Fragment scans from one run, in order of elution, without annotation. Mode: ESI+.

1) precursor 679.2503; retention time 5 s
strong (>30%): 337.1021 365.1350
medium (5-30%): 338.1110 366.1345
weak (<5%): 339.1116

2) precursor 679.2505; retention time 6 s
strong (>30%): 337.1031 365.1342
medium (5-30%): 338.1042 366.1387
weak (<5%): 367.1379

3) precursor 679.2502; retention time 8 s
strong (>30%): 337.1043 365.1351
medium (5-30%): 338.1041 366.1391 367.1414
weak (<5%): 365.0839

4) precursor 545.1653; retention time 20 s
strong (>30%): 337.1025 365.1050
medium (5-30%): 233.0782 338.1051 366.1091
weak (<5%): 129.0544 269.9893

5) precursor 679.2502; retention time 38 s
strong (>30%): 337.1026 365.1342
medium (5-30%): 338.1081 366.1382
weak (<5%): 367.1476

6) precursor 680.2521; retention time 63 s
strong (>30%): 337.1036 365.1345
medium (5-30%): 338.1058 366.1355 367.1413
weak (<5%): 151.0997 338.0698 572.0201

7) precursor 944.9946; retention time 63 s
strong (>30%): 125.0370 337.1002 944.9933
medium (5-30%): 234.0830 254.1774 732.3318 740.9357 812.8966 841.2349 884.7227

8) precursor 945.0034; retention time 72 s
strong (>30%): 223.0939 268.1677 283.1572 337.1019 666.1118 743.7492 755.7898 763.8741 769.7310 945.0130

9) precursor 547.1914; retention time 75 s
strong (>30%): 337.1039
medium (5-30%): 105.0612 233.0802 338.1108
weak (<5%): 262.0903 298.8979 338.1793 389.8951 412.9339 512.9561

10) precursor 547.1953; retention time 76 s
strong (>30%): 337.1028
medium (5-30%): 233.0806 338.1047
weak (<5%): 182.9964 233.0275 314.8775 349.0523 367.0009 371.0138 437.0557

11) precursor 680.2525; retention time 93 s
strong (>30%): 337.1035 365.1348 366.1364
medium (5-30%): 338.1008 365.1840
weak (<5%): 226.1079 337.1896 340.4205 357.0442 640.8213

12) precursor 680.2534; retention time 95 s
strong (>30%): 337.1027 365.1353
medium (5-30%): 338.1041 366.1398 367.1409
weak (<5%): 168.0739 336.6673 445.9748 458.9013 561.8649

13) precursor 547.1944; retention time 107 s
strong (>30%): 337.1035
medium (5-30%): 233.0780 338.1037
weak (<5%): 208.0827 220.9156 234.0706 339.1104 344.3610 456.9306 529.9626

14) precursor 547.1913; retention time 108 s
strong (>30%): 337.1026
medium (5-30%): 233.0768 262.1071 304.0998 337.0563 338.1082 367.2012 398.3417 455.8266 519.0673

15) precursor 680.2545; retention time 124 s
strong (>30%): 337.1040 365.1341
medium (5-30%): 366.1387
weak (<5%): 338.1062 367.1455 610.8702

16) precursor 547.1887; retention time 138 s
strong (>30%): 337.1029 338.1089
medium (5-30%): 212.9417 233.0802 250.9510 256.9881 309.0919 358.0039 383.1118 488.1444

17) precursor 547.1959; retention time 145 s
strong (>30%): 337.1034 338.1048
medium (5-30%): 233.0742 234.0819 300.8322 340.8704 355.1045 365.1401 469.0029 524.9256

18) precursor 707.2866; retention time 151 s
strong (>30%): 365.1379
medium (5-30%): 183.0955 223.0666 326.0036 366.1365 394.8323 422.9130 502.9937 589.4281 682.6722

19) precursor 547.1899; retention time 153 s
strong (>30%): 337.1037
medium (5-30%): 233.0796 234.0856 338.1039
weak (<5%): 149.0452 221.0061 256.0617 283.0429 366.8506 413.8296

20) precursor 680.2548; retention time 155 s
strong (>30%): 337.1018 365.1337
medium (5-30%): 338.1060 366.1402 367.1434
weak (<5%): 243.0947

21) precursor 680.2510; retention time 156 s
strong (>30%): 337.1053 365.1340
medium (5-30%): 338.1073 366.1398
weak (<5%): 243.0920 365.2170 400.0100

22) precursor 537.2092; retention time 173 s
strong (>30%): 337.1043
medium (5-30%): 225.1071 338.1063
weak (<5%): 139.0429 215.0535 223.0930 299.0763 301.0796 326.1045 339.1091

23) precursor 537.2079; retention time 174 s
strong (>30%): 337.1049
medium (5-30%): 225.1081 338.1041 339.1098
weak (<5%): 121.0278 139.0391 223.0900 233.1515 343.0092 357.0719

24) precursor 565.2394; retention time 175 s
strong (>30%): 251.1241 365.1342
medium (5-30%): 223.1006 243.1005 252.1261 337.1026 347.1418 366.1373 367.1392 517.1136

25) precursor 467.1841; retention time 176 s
strong (>30%): 467.1891
medium (5-30%): 267.1166 267.1535 287.1193 306.1176 323.1324 324.1394 347.1394 365.1353 449.1786

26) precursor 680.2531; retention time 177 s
strong (>30%): 337.1031 365.1342
medium (5-30%): 338.1097 366.1374
weak (<5%): 339.1075 367.1407

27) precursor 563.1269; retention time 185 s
strong (>30%): 251.1242
medium (5-30%): 158.9933 252.1264 337.1021 365.1319 366.1380 403.0897 427.0936 517.1213 518.1169

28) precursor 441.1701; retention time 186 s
strong (>30%): 441.1718
medium (5-30%): 133.1174 185.0468 201.0380 233.0767 241.0732 241.1397 271.1246 275.1369 285.0692

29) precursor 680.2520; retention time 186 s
strong (>30%): 337.1034 365.1342
medium (5-30%): 338.1056 366.1375
weak (<5%): 367.1399

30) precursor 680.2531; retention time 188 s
strong (>30%): 337.1049 365.1347
medium (5-30%): 338.1073 366.1383
weak (<5%): 339.1081 469.0378

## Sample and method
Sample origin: Homo sapiens
Mass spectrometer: maXis
Study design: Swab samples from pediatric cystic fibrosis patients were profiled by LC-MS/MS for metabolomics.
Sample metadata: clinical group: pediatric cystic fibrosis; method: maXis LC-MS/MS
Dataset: Pediatric CF samples
Repository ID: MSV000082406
